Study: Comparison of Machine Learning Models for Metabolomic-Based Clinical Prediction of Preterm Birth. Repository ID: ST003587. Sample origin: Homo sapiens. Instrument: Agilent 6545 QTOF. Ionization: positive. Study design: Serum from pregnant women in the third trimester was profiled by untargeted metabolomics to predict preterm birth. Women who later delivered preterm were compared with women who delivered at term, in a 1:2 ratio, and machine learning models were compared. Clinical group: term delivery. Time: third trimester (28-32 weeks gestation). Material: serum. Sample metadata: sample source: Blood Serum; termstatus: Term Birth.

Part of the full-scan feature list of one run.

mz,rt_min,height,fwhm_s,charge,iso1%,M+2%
416.214,3.46,2.2e3,9,1,20,-
132.080,3.46,1.4e3,4,-,-,-
227.080,3.46,1.3e3,3,-,-,-
223.057,3.48,1.8e3,3,-,-,-
231.120,3.52,2.1e3,4,-,-,-
199.156,3.53,1.9e3,3,2,32,-
144.174,3.55,1.4e3,4,-,-,-
175.034,3.56,3.7e3,3,-,-,-
227.088,3.57,7.5e3,3,1,9,-
169.016,3.57,1.9e3,3,-,-,-
105.525,3.57,1.4e3,3,-,-,-
153.052,3.57,1.2e3,3,-,-,-
151.032,3.57,5.1e3,4,1,10,-
241.154,3.57,4.4e3,4,1,9,-
300.215,3.58,2.8e3,3,1,14,-
103.089,3.58,1.7e3,4,-,-,-
121.088,3.58,1.1e3,4,-,-,-
201.109,3.60,2.7e3,9,1,12,-
181.083,3.61,1.8e3,4,-,-,-
183.062,3.62,9.9e2,3,-,-,-
379.192,3.66,1.4e3,4,-,-,-
114.091,3.66,3.1e4,3,1,6,-
136.073,3.66,1.8e4,3,1,5,-
101.949,3.67,2.0e3,269,-,-,-
277.152,3.69,5.2e3,3,1,16,-
256.190,3.70,1.6e3,3,-,-,-
305.156,3.71,6.6e3,3,1,10,-
213.110,3.71,1.5e3,3,-,-,-
231.120,3.72,1.0e3,3,-,-,-
101.530,3.72,1.4e3,3,-,-,-
141.091,3.73,2.6e3,3,-,-,-
227.088,3.73,3.8e3,6,1,10,-
81.520,3.74,1.5e3,214,-,-,-
374.203,3.76,1.5e3,3,-,-,-
225.109,3.76,1.1e3,13,-,-,-
261.120,3.77,3.0e3,3,1,14,-
196.040,3.82,1.5e3,3,-,-,-
453.244,3.82,4.6e3,3,2,49,-
130.159,3.83,9.6e3,4,1,8,-
179.067,3.83,1.3e3,4,-,-,-
271.114,3.83,1.2e3,5,-,-,-
211.093,3.84,1.8e3,6,-,-,-
239.088,3.84,1.2e3,4,-,-,-
275.145,3.85,1.7e3,4,-,-,-
209.078,3.85,3.2e3,3,-,-,-
202.180,3.87,8.6e3,3,1,10,-
212.128,3.89,1.0e3,5,-,-,-
201.109,3.92,4.0e3,3,1,9,-
316.211,3.93,5.4e4,3,1,11,1
234.110,3.94,4.3e4,6,1,7,-
122.096,3.94,1.1e3,8,-,-,-
239.125,3.94,9.9e2,3,-,-,-
349.182,3.95,6.6e3,3,1,13,-
277.152,3.95,1.0e3,3,-,-,-
261.120,3.98,2.9e3,3,1,13,-
223.093,3.98,1.1e3,8,-,-,-
217.097,3.98,1.0e3,3,-,-,-
195.088,3.99,5.2e3,3,1,9,-
175.034,4.02,1.1e3,5,-,-,-
154.123,4.03,1.5e3,3,-,-,-
245.135,4.03,1.4e3,5,-,-,-
156.081,4.04,2.4e3,5,-,-,-
197.078,4.04,1.4e3,3,-,-,-
275.145,4.04,2.0e3,3,-,-,-
272.185,4.05,2.7e4,3,1,9,1
242.175,4.06,2.1e3,3,1,17,-
195.098,4.06,1.3e3,3,-,-,-
182.078,4.07,1.7e3,6,-,-,-
211.093,4.09,1.5e3,8,-,-,-
213.110,4.09,2.1e4,5,1,8,-
299.145,4.09,1.3e3,6,-,-,-
319.171,4.11,1.1e3,3,-,-,-
171.099,4.11,4.7e3,5,1,8,-
317.205,4.12,1.4e3,3,-,-,-
193.084,4.14,1.0e3,4,-,-,-
393.208,4.15,6.8e3,3,1,14,-
245.185,4.16,1.1e3,4,-,-,-
388.219,4.17,1.1e4,3,1,15,-
539.268,4.19,1.1e3,3,2,53,-
215.125,4.21,1.3e5,5,1,6,1
239.125,4.22,1.5e3,4,-,-,-
603.789,4.24,2.6e3,3,2,61,-
277.095,4.24,1.9e3,5,-,-,-
510.757,4.25,1.5e3,3,2,51,-
116.049,4.25,1.3e3,6,-,-,-
499.287,4.27,3.3e3,3,1,21,-
223.144,4.27,1.3e3,3,-,-,-
319.171,4.29,4.3e3,3,1,12,-
289.161,4.29,2.2e3,4,-,-,-
234.110,4.31,2.0e3,3,-,-,-
237.109,4.31,1.8e3,4,-,-,-
437.234,4.32,4.8e3,3,1,17,-
211.093,4.32,1.2e3,5,-,-,-
174.068,4.33,1.0e3,3,-,-,-
156.081,4.35,3.2e3,4,-,-,-
749.380,4.44,1.4e3,3,1,44,-
481.260,4.47,3.8e3,3,1,20,-
199.093,4.48,4.1e3,7,1,10,-
245.135,4.49,3.0e3,3,1,11,-
197.078,4.50,4.0e3,3,1,9,-
363.198,4.50,6.5e3,3,1,11,-
279.170,4.50,4.8e3,4,-,-,-
174.128,4.51,1.2e3,7,-,-,-
333.187,4.51,1.4e3,6,-,-,-
235.094,4.55,1.4e3,7,-,-,-
610.356,4.57,3.3e3,4,1,28,-
257.135,4.59,1.1e3,3,-,-,-
525.287,4.60,2.7e3,3,1,22,-
177.100,4.62,3.3e4,3,1,6,-
155.118,4.62,1.5e3,3,-,-,-
255.119,4.64,1.2e3,3,-,-,-
195.098,4.66,1.1e3,6,-,-,-
407.223,4.67,4.9e3,3,1,14,-
377.213,4.68,1.2e3,5,-,-,-
257.135,4.70,2.2e3,3,-,-,-
269.098,4.70,1.7e3,3,-,-,-
721.424,4.70,1.5e3,14,1,40,-
313.154,4.72,6.0e4,3,1,13,1
120.080,4.72,1.9e3,3,-,-,-
256.190,4.72,1.1e3,4,-,-,-
569.312,4.73,1.5e3,3,1,22,-
303.176,4.74,1.2e3,8,-,-,-
832.491,4.76,1.3e3,10,1,43,-
269.135,4.80,1.0e3,5,-,-,-
538.808,4.81,1.1e3,16,-,-,-
451.250,4.82,3.0e3,3,1,19,-
241.104,4.84,3.5e3,3,1,12,-
194.115,4.85,1.7e3,8,-,-,-
116.106,4.87,2.7e3,3,-,-,-
347.202,4.91,1.5e3,8,-,-,-
594.343,4.91,1.1e3,16,2,74,-
705.411,4.94,1.0e3,14,-,-,-
495.275,4.95,1.2e3,3,1,23,-
649.877,4.95,1.1e3,15,2,77,-
191.067,4.96,1.2e3,4,-,-,-
213.146,4.98,2.2e3,3,-,-,-
193.084,5.04,2.7e3,3,1,11,-
255.119,5.05,1.2e3,4,-,-,-
205.083,5.05,1.0e3,4,-,-,-
239.089,5.05,1.0e3,6,-,-,-
241.104,5.09,1.2e3,4,-,-,-
391.229,5.09,1.1e3,8,-,-,-
271.151,5.09,2.1e3,6,-,-,-
128.107,5.10,4.0e3,6,1,11,-
273.167,5.11,3.7e4,5,1,8,1
142.976,5.11,1.5e3,264,-,-,-
142.122,5.20,3.1e3,3,-,-,-
188.083,5.21,2.2e3,4,1,16,29
435.255,5.21,1.1e3,7,-,-,-
271.114,5.22,1.8e3,4,-,-,-
207.098,5.23,1.2e3,4,-,-,-
229.141,5.25,2.5e4,9,1,8,-
239.088,5.25,3.4e3,4,-,-,-
251.124,5.25,1.2e3,9,-,-,-
717.757,5.25,1.2e3,4,2,75,-
130.123,5.26,1.3e3,3,-,-,-
720.765,5.26,1.2e3,3,2,69,-
709.775,5.26,1.5e3,3,2,74,-
698.784,5.26,1.1e3,4,2,77,-
271.151,5.30,6.0e3,3,1,9,-
361.218,5.38,1.0e3,10,-,-,-
111.080,5.40,1.2e3,9,-,-,-
219.099,5.41,1.8e3,4,-,-,-
193.084,5.42,2.9e3,12,-,-,-
185.115,5.45,9.9e4,3,1,5,1
405.244,5.49,1.2e3,8,-,-,-
273.168,5.51,1.0e3,4,-,-,-
313.161,5.51,6.1e3,3,1,14,-
134.546,5.51,1.7e3,3,-,-,-
233.075,5.51,1.3e3,3,-,-,-
227.059,5.51,1.0e3,3,-,-,-
255.120,5.53,7.2e3,4,1,11,-
160.991,5.58,2.3e3,4,-,-,-
202.017,5.58,1.7e3,4,-,-,-
257.136,5.59,3.5e4,5,1,7,-
213.110,5.63,1.7e3,4,-,-,-
449.270,5.63,1.1e3,7,-,-,-
173.117,5.63,4.2e3,3,-,-,-
195.099,5.63,2.2e3,4,-,-,-
131.001,5.63,2.1e3,3,-,-,-
275.079,5.63,2.0e3,4,-,-,-
99.080,5.63,1.0e3,3,-,-,-
135.554,5.64,2.2e3,3,-,-,-
210.101,5.64,1.3e3,2,-,-,-
292.069,5.64,1.2e3,3,-,-,-
186.221,5.66,1.0e3,4,-,-,-
275.101,5.67,1.0e3,3,-,-,-
251.138,5.67,1.8e3,3,-,-,-
179.104,5.69,2.4e3,4,-,-,-
229.141,5.72,1.1e4,3,1,10,-
287.146,5.74,1.7e3,4,-,-,-
285.166,5.77,1.8e4,3,1,10,-
255.120,5.77,4.7e3,5,1,10,-
205.059,5.78,3.4e3,4,-,-,-
331.208,5.80,2.1e3,6,1,19,-
292.070,5.84,4.8e3,4,-,-,-
71.085,5.84,1.6e3,5,-,-,-
172.027,5.84,3.3e3,4,1,10,-
205.083,5.84,1.9e3,4,-,-,-
188.000,5.84,1.7e3,4,-,-,-
136.055,5.84,1.7e3,4,-,-,-
235.091,5.84,1.6e3,5,-,-,-
290.043,5.84,1.0e3,5,-,-,-
210.101,5.85,3.8e4,3,2,16,-
213.110,5.85,2.3e4,4,1,7,-
305.160,5.85,1.3e4,2,2,24,-
135.554,5.85,1.3e4,4,-,-,-
131.001,5.85,8.6e3,4,-,-,-
173.117,5.85,7.1e3,3,1,7,-
465.199,5.85,6.0e3,2,1,14,-
99.080,5.85,3.8e3,4,-,-,-
482.189,5.85,3.0e3,3,1,17,-
434.158,5.85,1.4e3,2,1,19,-
191.128,5.85,1.3e3,4,-,-,-
311.145,5.85,1.2e3,3,-,-,-
281.096,5.85,1.2e3,3,-,-,-
156.068,5.85,1.1e3,4,-,-,-
247.085,5.85,1.0e3,3,-,-,-
275.079,5.85,1.6e4,4,1,8,-
130.122,5.90,2.3e3,3,-,-,-
221.114,5.91,2.8e3,4,-,-,-
171.148,5.91,1.7e3,3,-,-,-
193.131,5.92,1.2e3,4,-,-,-
199.130,5.95,4.7e3,3,1,10,-
285.166,5.95,1.4e3,4,-,-,-
213.109,6.06,1.6e3,4,-,-,-
199.131,6.08,3.5e4,3,1,6,-
229.143,6.09,1.8e3,4,-,-,-
269.136,6.10,2.0e4,4,1,9,-
213.109,6.16,2.0e3,4,-,-,-
205.131,6.28,1.4e3,4,-,-,-
255.119,6.32,1.2e3,4,-,-,-
222.146,6.38,1.8e3,9,1,16,-
180.101,6.44,3.2e3,3,1,14,-
315.176,6.46,4.4e3,5,-,-,-
246.242,6.48,1.5e3,4,-,-,-
238.177,6.52,1.2e3,4,-,-,-
194.118,6.58,1.4e4,3,1,10,-
148.112,6.58,1.2e3,4,-,-,-
295.151,6.61,1.6e3,3,-,-,-
224.127,6.61,1.3e3,4,-,-,-
283.151,6.62,9.1e3,3,1,13,-
255.156,6.63,1.0e3,5,-,-,-
241.177,6.68,1.7e3,3,-,-,-
144.138,6.80,2.5e3,3,-,-,-
269.135,6.84,5.7e3,3,1,10,-
311.182,6.85,1.5e3,4,-,-,-
237.145,6.91,1.2e3,4,-,-,-
235.130,6.91,1.2e4,6,1,11,-
141.554,6.92,4.0e3,4,-,-,-
225.110,6.92,1.8e4,3,1,9,-
247.091,6.92,5.7e3,3,1,8,-
185.117,6.93,2.6e3,3,1,14,-
241.074,6.93,1.8e3,3,-,-,-
226.180,6.94,1.2e3,4,-,-,-
266.172,6.94,5.5e3,3,1,12,-
213.146,6.96,9.9e2,4,-,-,-
236.161,7.06,9.8e2,9,-,-,-
213.146,7.10,1.2e4,4,1,9,-
315.176,7.11,1.5e3,4,-,-,-
177.583,7.18,4.9e3,4,-,-,-
313.132,7.18,1.7e3,4,-,-,-
275.184,7.18,1.2e4,3,1,13,-
319.148,7.18,3.7e3,4,1,14,-
227.059,7.18,1.1e3,3,-,-,-
297.167,7.19,3.3e5,3,1,12,1
257.174,7.19,1.3e4,3,1,9,-
157.070,7.19,2.4e3,3,2,16,-
324.213,7.22,1.0e3,3,-,-,-
201.148,7.26,1.1e3,3,-,-,-
149.569,7.26,1.6e3,3,-,-,-
303.110,7.26,1.1e3,4,-,-,-
241.140,7.27,1.3e3,4,-,-,-
207.135,7.34,5.3e3,4,1,13,-
261.109,7.36,2.1e4,4,1,9,-
395.202,7.37,2.3e3,4,1,17,-
296.255,7.38,1.2e3,3,-,-,-
274.273,7.39,1.2e4,4,1,13,-
227.125,7.39,1.1e4,4,1,11,-
230.248,7.43,1.5e3,4,1,16,-
149.570,7.43,1.4e4,4,-,-,-
241.140,7.43,1.1e4,4,1,9,-
303.110,7.43,8.7e3,4,1,11,-
320.100,7.43,3.0e3,4,1,13,-
238.132,7.44,1.6e4,3,2,19,-
283.151,7.44,5.6e3,3,-,-,-
131.001,7.44,3.7e3,4,-,-,-
347.207,7.44,3.5e3,2,2,39,-
127.112,7.44,2.3e3,4,-,-,-
201.148,7.44,2.1e3,4,1,14,-
150.072,7.44,2.1e3,4,2,15,-
521.262,7.44,1.8e3,3,1,16,-
172.027,7.44,1.6e3,3,-,-,-
318.075,7.44,1.0e3,4,1,32,-
170.083,7.44,1.5e3,4,-,-,-
459.291,7.44,1.1e3,3,-,-,-
290.268,7.47,1.3e3,4,-,-,-
283.151,7.52,1.0e4,3,1,13,-
214.120,7.60,4.6e3,3,1,13,-
192.138,7.61,4.5e3,3,1,13,-
505.333,7.66,9.8e2,6,-,-,-
355.208,7.69,6.8e3,4,1,14,-
268.187,7.71,1.1e3,9,-,-,-
250.177,7.72,3.5e4,8,1,9,-
228.196,7.73,2.9e3,9,-,-,-
311.182,7.75,5.9e3,3,1,14,-
158.154,7.85,8.7e3,4,1,6,-
180.136,7.85,1.3e3,4,-,-,-
230.248,7.86,2.4e3,5,1,21,-
228.268,7.89,2.5e3,7,-,-,-
142.976,7.90,1.5e3,136,-,-,-
241.029,7.95,3.4e3,4,-,-,-
170.027,7.95,2.3e3,4,2,25,-
107.966,7.96,1.2e3,308,-,-,-
149.514,7.96,3.0e3,4,-,-,-
224.073,7.97,2.0e3,3,-,-,-
407.202,7.99,5.8e3,3,1,20,-
271.187,8.01,1.8e3,5,-,-,-
297.166,8.07,2.9e3,4,1,16,-
186.956,8.17,1.4e3,165,-,-,-
302.304,8.20,2.0e3,4,1,19,-
240.120,8.23,1.7e3,4,-,-,-
220.133,8.25,2.2e4,3,1,9,-
174.128,8.25,5.8e3,4,1,13,-
409.161,8.26,9.9e3,3,1,17,3
325.197,8.29,5.7e3,4,1,15,-
172.169,8.33,3.7e3,4,1,14,-
391.208,8.38,1.5e4,3,1,16,2
277.179,8.40,1.5e3,4,1,19,-
245.078,8.41,3.7e4,3,1,9,1
177.054,8.41,1.5e3,4,-,-,-
149.023,8.42,3.7e3,3,1,10,-
223.096,8.42,1.2e3,3,-,-,-
151.538,8.42,1.2e3,4,-,-,-
299.181,8.43,1.3e3,4,-,-,-
176.143,8.54,1.0e3,4,-,-,-
222.148,8.54,1.8e4,3,1,11,-
158.962,8.55,5.0e3,185,1,6,-
437.192,8.59,2.6e3,4,1,24,-
239.125,8.66,1.0e3,3,-,-,-
277.176,8.69,2.0e3,5,1,20,-
311.182,8.70,1.2e5,4,1,10,1
289.200,8.70,3.0e3,4,1,16,-
383.240,8.71,4.9e4,3,1,12,2
343.246,8.71,1.3e3,4,-,-,-
361.257,8.71,1.2e3,4,-,-,-
309.159,8.76,1.1e3,4,-,-,-
128.951,8.77,1.7e3,196,-,-,-
391.208,8.80,1.1e4,3,1,17,-
398.240,8.80,1.0e3,4,1,27,-
412.319,8.84,2.8e3,5,1,27,-
437.192,8.84,2.6e3,4,-,-,-
254.100,8.85,1.5e3,3,2,23,-
409.174,8.85,9.1e4,3,1,14,1
387.192,8.85,6.8e3,3,1,18,-
233.587,8.85,1.8e3,3,2,33,-
194.117,8.86,8.2e3,4,1,11,-
278.208,8.95,1.0e3,8,-,-,-
425.213,8.97,1.0e3,3,-,-,-
437.193,9.00,1.1e5,4,1,18,2
432.236,9.00,1.6e3,3,1,29,-
460.268,9.00,1.2e3,5,-,-,-
415.210,9.00,2.7e3,3,1,19,-
453.166,9.00,2.0e3,4,1,29,-
468.307,9.02,1.4e3,5,1,24,-
176.143,9.06,9.8e2,5,-,-,-
270.148,9.07,3.5e3,3,1,18,-
236.164,9.11,1.1e4,6,1,13,-
335.160,9.17,4.0e3,4,1,19,-
517.171,9.20,1.7e3,4,1,25,-
365.171,9.21,1.6e3,4,1,22,-
467.260,9.22,1.9e3,3,1,24,-
249.182,9.28,1.6e4,4,1,11,-
402.356,9.29,3.1e3,3,1,23,-
335.182,9.30,1.4e4,3,1,13,2
325.197,9.30,1.7e3,3,-,-,-
494.322,9.35,1.8e3,6,1,23,-
365.171,9.37,1.5e3,4,-,-,-
335.160,9.38,4.2e3,4,1,19,-
253.140,9.39,3.4e3,4,1,11,-
276.195,9.44,2.4e4,3,1,14,2
198.601,9.44,1.7e3,4,2,29,-
219.114,9.44,2.9e3,4,2,27,-
161.096,9.44,1.1e3,3,-,-,-
401.173,9.44,1.1e3,3,-,-,-
337.104,9.49,2.4e3,4,1,20,-
483.302,9.50,1.1e3,11,-,-,-
368.114,9.52,1.3e3,4,-,-,-
346.132,9.52,1.4e3,3,1,23,71
279.646,9.54,2.6e3,4,2,36,-
520.339,9.54,9.9e3,4,1,21,4
542.320,9.54,2.9e3,4,-,-,-
544.338,9.59,1.2e3,5,1,35,-
461.289,9.60,1.1e3,12,-,-,-
478.291,9.65,3.8e3,4,1,22,-
439.276,9.65,1.3e3,12,-,-,-
577.390,9.65,1.0e3,10,-,-,-
502.291,9.67,1.8e3,4,1,29,-
255.193,9.71,2.9e3,5,-,-,-
539.312,9.72,1.8e3,4,2,62,-
